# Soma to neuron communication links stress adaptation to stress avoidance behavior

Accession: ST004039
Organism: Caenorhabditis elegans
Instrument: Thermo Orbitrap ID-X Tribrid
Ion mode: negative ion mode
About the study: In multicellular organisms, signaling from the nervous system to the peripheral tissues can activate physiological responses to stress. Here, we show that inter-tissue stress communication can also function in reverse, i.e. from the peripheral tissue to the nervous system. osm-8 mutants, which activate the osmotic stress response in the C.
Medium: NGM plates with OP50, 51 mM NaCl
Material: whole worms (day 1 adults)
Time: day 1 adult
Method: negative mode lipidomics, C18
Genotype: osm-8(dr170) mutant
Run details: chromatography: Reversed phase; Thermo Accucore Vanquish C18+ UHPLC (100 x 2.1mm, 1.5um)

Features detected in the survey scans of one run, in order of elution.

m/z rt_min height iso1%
589.3227 5.81 5.4e4 -
390.3123 5.81 5.3e4 -
880.5695 5.81 5.0e4 -
376.1690 5.81 4.5e4 -
310.2023 5.81 4.3e4 -
471.2959 5.81 3.9e4 -
362.1898 5.81 3.9e4 -
359.2436 5.81 3.8e4 -
567.2657 5.81 3.7e4 -
270.2155 5.81 3.7e4 -
854.5539 5.81 3.6e4 -
344.1794 5.81 3.5e4 -
758.4968 5.84 9.6e4 61
323.1498 5.84 4.0e4 -
535.3122 5.84 3.9e4 -
605.3175 5.84 3.8e4 -
288.2924 5.84 3.8e4 -
587.3072 5.84 3.5e4 -
396.1507 5.84 3.5e4 -
844.5688 5.86 5.2e4 -
579.5354 5.86 4.1e4 -
569.1912 5.89 9.1e4 -
539.4677 5.89 4.4e4 -
281.1030 5.89 4.1e4 -
389.1449 5.89 3.6e4 -
789.4704 5.91 2.2e5 49
521.2600 5.91 6.0e4 -
862.5799 5.91 5.2e4 62
460.2252 5.91 3.9e4 -
485.2752 5.94 4.1e4 -
515.3221 5.94 3.6e4 -
430.2161 5.94 3.5e4 -
459.2959 5.94 3.4e4 -
874.5801 5.96 2.1e5 50
858.5841 5.96 5.4e4 -
443.3010 5.96 4.3e4 -
499.2910 5.96 3.7e4 -
753.4492 5.99 1.4e5 -
870.5277 5.99 1.1e5 77
411.3588 5.99 6.0e4 -
